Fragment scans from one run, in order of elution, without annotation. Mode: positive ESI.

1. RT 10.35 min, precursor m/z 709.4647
MZ = [117.0927, 337.1018, 365.1342, 366.1386, 599.4969, 621.4174, 686.4740, 686.8018, 687.1339, 687.4686, 687.5291, 687.6800, 687.8039, 688.1340, 689.4143, 699.6581, 705.4734, 705.7048, 705.8079, 706.1477, 706.4886, 706.8204, 707.0763, 707.1541, 707.4984, 707.5619, 707.6106, 707.9485, 709.4724]
int = [4, 7, 100, 33, 4, 5, 4, 33, 33, 22, 4, 4, 17, 5, 4, 4, 9, 4, 26, 64, 53, 23, 5, 13, 13, 4, 4, 4, 7]

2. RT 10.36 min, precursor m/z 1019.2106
MZ = [81.0294, 87.0428, 99.0800, 175.1329, 255.1551, 273.1835, 313.2010, 329.1927, 331.2094, 374.2470, 389.2540, 447.2894, 505.3341, 563.3734, 564.3978, 621.4169, 622.4143, 679.4628, 737.5045, 738.4850, 795.5375, 853.5918, 854.5887, 912.6226, 969.6578, 1007.6972, 1012.2728, 1015.2276, 1015.3227, 1015.7007, 1016.0723, 1016.2347, 1016.7333, 1017.2384, 1017.6766, 1019.2095]
int = [1, 1, 1, 1, 1, 1, 1, 1, 1, 1, 1, 2, 1, 2, 1, 2, 1, 3, 2, 1, 3, 2, 1, 1, 1, 1, 1, 2, 1, 3, 1, 10, 11, 8, 13, 100]

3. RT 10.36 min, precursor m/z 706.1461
MZ = [81.0325, 87.0428, 101.0707, 101.0950, 115.0744, 238.0377, 267.1743, 365.0668, 365.1358, 366.1364, 367.1447, 400.2596, 419.2428, 447.3002, 619.4366, 668.0990, 678.4567, 686.8043, 687.1459, 687.4725, 687.8042, 688.1346, 698.1365, 702.5568, 703.0112, 703.1239, 703.5654, 703.8201, 704.1578, 704.4783, 704.5903, 706.1491]
int = [8, 6, 13, 7, 6, 6, 6, 6, 89, 29, 9, 6, 7, 8, 7, 6, 9, 44, 36, 23, 17, 7, 5, 6, 10, 8, 15, 15, 17, 12, 9, 100]

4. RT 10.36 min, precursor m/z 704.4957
MZ = [87.0446, 99.0790, 101.0982, 175.1358, 200.1207, 327.2071, 365.1363, 366.1370, 379.2324, 397.2738, 621.4342, 686.7985, 687.1318, 698.8292, 700.9821, 701.4987, 701.5405, 701.9785, 702.5814, 704.4933]
int = [7, 11, 5, 7, 10, 8, 100, 11, 5, 5, 6, 20, 9, 10, 7, 8, 10, 8, 9, 12]

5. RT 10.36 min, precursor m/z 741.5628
MZ = [133.0963, 135.1154, 233.1742, 264.1852, 269.0051, 308.2654, 325.2247, 325.7204, 336.2411, 337.1063, 403.2433, 419.2478, 425.2119, 427.2068, 460.2763, 475.2686, 486.2251, 504.9412, 570.9972, 583.2957, 686.4550, 686.8013, 687.1382, 687.4722, 688.0413, 688.1629, 737.3664, 737.7681, 738.5237, 738.5989, 738.7772, 739.5627, 739.7448, 739.8563, 741.5628]
int = [3, 3, 6, 3, 3, 6, 3, 3, 3, 5, 3, 4, 4, 5, 8, 4, 3, 3, 4, 3, 4, 33, 28, 15, 4, 3, 4, 4, 4, 6, 3, 4, 3, 4, 100]

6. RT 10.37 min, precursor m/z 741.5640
MZ = [81.0319, 87.0459, 249.9052, 257.1615, 261.1994, 271.1178, 337.1035, 338.1042, 377.3239, 397.3870, 419.2488, 425.2149, 460.2845, 461.2816, 481.3154, 509.3398, 686.8011, 687.1313, 687.4725, 687.8245, 720.1437, 737.4947, 737.5668, 738.5048, 738.5825, 738.6368, 738.8133, 739.0093, 739.1905, 739.2596, 739.5076, 739.5676, 739.6260, 739.8291, 741.5659]
int = [2, 4, 2, 2, 2, 2, 5, 4, 2, 3, 3, 3, 8, 5, 2, 2, 22, 13, 11, 5, 3, 4, 2, 6, 3, 6, 3, 5, 3, 2, 7, 7, 3, 4, 100]

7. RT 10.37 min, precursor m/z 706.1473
MZ = [115.0731, 117.0895, 365.1360, 366.1401, 389.2674, 408.2657, 419.2539, 596.3731, 686.8070, 687.1365, 687.4724, 687.8071, 691.9307, 702.4966, 703.2003, 703.5264, 703.5629, 703.8192, 704.1434, 704.5025, 704.5771, 706.1467]
int = [6, 11, 80, 27, 6, 5, 6, 5, 27, 28, 6, 17, 5, 7, 6, 14, 16, 9, 9, 25, 8, 100]

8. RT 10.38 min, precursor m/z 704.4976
MZ = [81.0288, 87.0426, 117.0932, 186.1271, 215.1438, 234.8308, 243.1527, 267.1814, 365.1367, 366.1386, 371.2410, 419.2506, 420.2539, 447.2882, 505.3293, 679.4640, 686.8041, 687.1307, 687.4677, 698.8210, 701.4255, 701.5029, 701.7983, 702.5059, 702.5367, 702.8154, 702.9721, 704.4870]
int = [12, 12, 16, 8, 7, 7, 8, 9, 100, 16, 10, 10, 6, 9, 8, 8, 18, 13, 10, 6, 10, 12, 6, 9, 9, 9, 13, 21]

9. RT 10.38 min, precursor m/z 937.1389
MZ = [99.0832, 101.0710, 157.1213, 158.9659, 216.9278, 217.1213, 277.1746, 296.9774, 354.2441, 377.1258, 388.2320, 529.3566, 551.7150, 669.4332, 687.1413, 742.5402, 783.8694, 803.4334, 879.6003, 880.2410, 914.1375, 914.6276, 915.1876, 931.0938, 932.1300, 932.6526, 932.6991, 932.9944, 933.5944, 933.7349, 934.0769, 934.1545, 934.6560, 934.7614, 935.1714, 937.1368]
int = [18, 9, 10, 11, 10, 10, 9, 11, 10, 11, 11, 10, 11, 11, 16, 12, 12, 11, 18, 10, 30, 11, 12, 11, 11, 14, 14, 10, 15, 13, 13, 41, 34, 17, 26, 100]

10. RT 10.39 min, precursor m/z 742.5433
MZ = [131.0164, 211.8720, 244.1744, 247.8270, 267.2777, 287.6860, 321.8703, 337.1092, 401.2318, 414.2476, 419.2576, 425.2025, 460.2828, 461.2869, 576.5071, 683.3320, 686.7924, 687.0480, 687.1379, 687.4216, 687.4726, 687.7963, 688.1305, 719.2316, 731.6553, 738.5112, 739.4588, 739.5165, 739.5571, 739.6330, 739.8369, 740.5499, 742.5430]
int = [4, 5, 5, 5, 4, 4, 5, 9, 4, 5, 5, 5, 32, 13, 5, 5, 10, 4, 34, 7, 23, 4, 5, 5, 4, 4, 5, 4, 7, 5, 4, 4, 100]

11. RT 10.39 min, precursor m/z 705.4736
MZ = [87.0434, 171.1067, 175.1320, 200.1188, 215.1434, 229.1439, 244.1653, 247.8285, 255.1611, 267.1799, 273.1645, 313.2262, 335.2231, 337.1042, 363.9193, 365.1364, 366.1425, 414.2733, 419.2580, 420.2567, 563.3664, 669.9399, 687.1349, 687.4625, 691.1373, 702.5016, 702.8344, 703.5320, 703.6144, 703.8209, 705.4744]
int = [11, 4, 6, 4, 6, 6, 5, 5, 4, 5, 5, 4, 5, 8, 5, 59, 21, 4, 17, 8, 7, 7, 16, 11, 4, 5, 4, 23, 6, 4, 100]

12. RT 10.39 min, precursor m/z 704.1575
MZ = [81.0315, 87.0434, 99.0792, 108.0907, 117.0901, 175.1332, 233.1761, 331.2245, 343.8939, 365.1371, 366.1403, 416.6547, 417.2610, 419.2506, 420.2575, 505.3225, 632.4247, 686.8228, 687.1382, 698.8095, 699.1638, 701.5547, 702.5036, 702.5486, 704.1623]
int = [12, 16, 7, 11, 12, 10, 7, 10, 9, 100, 11, 8, 15, 22, 13, 8, 7, 11, 8, 8, 7, 11, 9, 9, 28]

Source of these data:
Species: Homo sapiens
Instrument: maXis
Material: feces
Study: Danone fermentation study
Keywords: fecal, fermentation, fermented foods
MassIVE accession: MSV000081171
